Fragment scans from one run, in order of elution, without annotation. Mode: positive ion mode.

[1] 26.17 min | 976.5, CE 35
strong (>30%): 368.3 783.5 797.7 930.2 932.4 952.5 958.3
medium (5-30%): 408.3 447.3 501.0 523.3 600.3 618.3 629.7 665.1 726.3 758.2 770.9 771.9 781.6 798.8 947.6

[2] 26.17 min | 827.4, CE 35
strong (>30%): 287.4 313.3 501.3 519.1 664.8 681.4 761.5 783.3 795.1 809.4
medium (5-30%): 283.5 379.0 411.3 455.3 588.3 599.9 651.4 685.2 691.1 793.4 808.6 810.5

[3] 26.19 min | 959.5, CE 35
strong (>30%): 473.3 501.3 519.0 665.1
medium (5-30%): 427.2 437.3 440.9 455.1 472.6 583.2 601.3 619.1 647.3 650.9 779.2 797.0 813.0 826.9
weak (<5%): 409.2 604.9 650.1 680.8

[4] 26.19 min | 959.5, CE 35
strong (>30%): 306.9 323.4 432.2 619.4 622.5 644.5 675.3 731.2 777.4 783.3 785.1 802.8 825.3 878.4 901.7 915.7 916.6 928.4 929.9 941.6 942.3 949.0

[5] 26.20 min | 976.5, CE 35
strong (>30%): 473.1 497.2 501.8 572.2 577.3 615.3 742.4 765.1 821.5 855.3 867.5 895.3 922.4 930.8 933.4 944.6 959.2
medium (5-30%): 421.3 668.1 914.7 931.6 945.5

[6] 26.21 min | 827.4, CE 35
strong (>30%): 393.5 455.5 473.1 501.2 559.4 567.2 647.7 665.6 675.0 688.6 761.4 783.4 787.7 795.2
medium (5-30%): 309.3 499.2 533.7 635.9 665.0 737.8 765.6 808.9

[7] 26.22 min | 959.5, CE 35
strong (>30%): 473.1 501.3 519.1 665.1
medium (5-30%): 437.3 439.3 440.9 455.2 583.1 601.4 618.6 619.2 646.8 647.4 681.0 779.2 796.5 797.2 813.0 826.9
weak (<5%): 518.4 633.3

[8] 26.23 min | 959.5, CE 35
strong (>30%): 648.3 727.1 797.5 852.5 914.5 916.1 924.8 926.1 938.2 942.5 944.9 945.6
medium (5-30%): 356.4 423.6 469.4 673.6 712.4 733.4 746.6 805.7 858.2 927.3

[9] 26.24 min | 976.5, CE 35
strong (>30%): 473.4 509.3 546.2 661.4 665.3 694.5 743.4 764.3 775.3 800.1 886.3 890.1 932.3 943.2 944.2 958.5
medium (5-30%): 526.9 602.1 686.7 796.3 826.2 940.3

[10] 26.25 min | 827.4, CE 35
strong (>30%): 467.5 471.4 625.3 629.6 665.4 680.9 735.2 750.4 783.5 795.3 809.3
medium (5-30%): 313.2 519.1 572.2 647.2 652.6 662.8 666.2 714.5 766.0 779.6 794.7

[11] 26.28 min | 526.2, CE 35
strong (>30%): 494.2

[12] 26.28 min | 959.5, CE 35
strong (>30%): 437.5 513.2 645.5 712.5 720.8 757.9 766.6 784.0 798.0 828.2 847.2 886.3 894.1 915.8 916.6 925.9 938.0 942.4
medium (5-30%): 459.3 583.4 767.3 896.5

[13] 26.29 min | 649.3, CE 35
strong (>30%): 526.2 631.3
medium (5-30%): 494.3 599.3 617.3 630.7
weak (<5%): 508.4 604.6 605.4 616.4

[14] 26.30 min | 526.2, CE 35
strong (>30%): 494.2

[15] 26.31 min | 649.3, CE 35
strong (>30%): 526.2 631.1
medium (5-30%): 494.2 605.5 617.3
weak (<5%): 599.3 616.3

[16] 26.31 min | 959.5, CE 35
strong (>30%): 915.3 916.7 941.4
medium (5-30%): 361.3 399.4 423.5 439.4 606.4 671.5 733.5 747.6 756.9 767.3 777.2 787.5 797.5 819.5 823.3 871.9 883.1 891.1 911.3

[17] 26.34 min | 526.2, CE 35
strong (>30%): 494.2
medium (5-30%): 483.4 495.3

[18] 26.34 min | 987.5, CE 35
strong (>30%): 454.7 943.4 955.4 969.3
medium (5-30%): 373.5 459.9 512.4 536.9 580.6 635.2 654.3 659.4 695.2 765.5 826.6 839.6 861.2 867.1 872.4 933.5 960.4 962.3

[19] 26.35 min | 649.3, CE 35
strong (>30%): 526.2 631.2
medium (5-30%): 494.2 605.5 616.4 617.2 630.6
weak (<5%): 599.4

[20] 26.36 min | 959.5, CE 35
strong (>30%): 915.3
medium (5-30%): 447.0 579.5 635.7 657.8 669.1 693.5 730.4 731.2 734.3 744.5 756.8 796.9 797.5 813.4 892.9 923.1 927.4 940.3 941.3
weak (<5%): 277.1 575.6

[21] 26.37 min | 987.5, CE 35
strong (>30%): 501.2 519.0 789.0 807.1 824.9 969.1
medium (5-30%): 307.1 409.3 437.3 455.4 457.4 469.0 473.1 483.2 662.9 681.1 725.2 743.1 761.0 771.1 779.0 951.1

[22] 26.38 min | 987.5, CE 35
strong (>30%): 573.5 735.6 809.8 821.5 840.7 926.5 944.7
medium (5-30%): 519.3 524.2 526.6 600.6 760.4 790.3 806.3 808.6 818.7 858.8 875.7 905.1 940.4 943.5 970.8

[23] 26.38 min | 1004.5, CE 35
strong (>30%): 725.5 726.4 959.8 960.6
medium (5-30%): 429.4 453.3 640.2 644.9 656.6 732.6 814.4 815.4 824.2 826.4 842.4 942.7 944.3 956.6 972.4 981.5 985.0 986.3

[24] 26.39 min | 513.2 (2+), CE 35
strong (>30%): 482.3 504.3
medium (5-30%): 410.3 423.1 432.1 473.3 481.3 490.3 495.2 499.4 525.2
weak (<5%): 191.2 363.0 401.4 404.9 409.4 451.3 452.3 469.4 483.0 787.2 863.4

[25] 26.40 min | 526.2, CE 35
strong (>30%): 494.1
weak (<5%): 345.2 498.3 508.3

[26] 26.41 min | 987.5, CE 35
strong (>30%): 455.4 473.3 501.2 519.1 761.1 789.1 807.3 825.1 951.0 969.1
medium (5-30%): 307.1 437.2 451.3 468.7 469.3 483.3 724.9 743.2 771.2 778.8 806.6 824.3

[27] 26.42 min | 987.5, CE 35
strong (>30%): 647.7 700.5 823.4 944.3 970.6
medium (5-30%): 485.3 499.1 509.3 527.4 595.2 674.4 729.2 735.4 763.4 771.4 793.3 808.5 840.7 909.6 969.5 971.6 975.2

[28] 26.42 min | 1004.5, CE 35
strong (>30%): 717.6 725.3 795.3 940.4 959.7 960.5 965.5 980.0 985.8 988.1
medium (5-30%): 506.4 662.9 668.3 726.5 821.6 862.9 938.3 942.3 947.5 971.7 972.4 986.6

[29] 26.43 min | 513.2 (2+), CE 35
strong (>30%): 482.3 504.3
medium (5-30%): 401.3 410.4 423.3 432.3 469.3 473.3 481.3 490.3 495.3 499.3 525.1
weak (<5%): 191.1 363.0 405.0 452.2 465.2 491.3 773.4 787.2 863.3

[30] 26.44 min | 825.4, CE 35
strong (>30%): 719.4 781.2 793.3 807.4
medium (5-30%): 455.3 481.3 513.5 559.5 601.2 602.1 627.4 645.5 663.2 687.9 743.9 745.2 763.0 763.7 770.5 781.9 806.6 809.2

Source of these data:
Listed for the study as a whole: Medicago truncatula, blank sample
Instrument: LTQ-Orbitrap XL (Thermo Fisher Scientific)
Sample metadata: cultivar: Jemalong A17; treatment: 34S-labeled; organism: Medicago truncatula
Data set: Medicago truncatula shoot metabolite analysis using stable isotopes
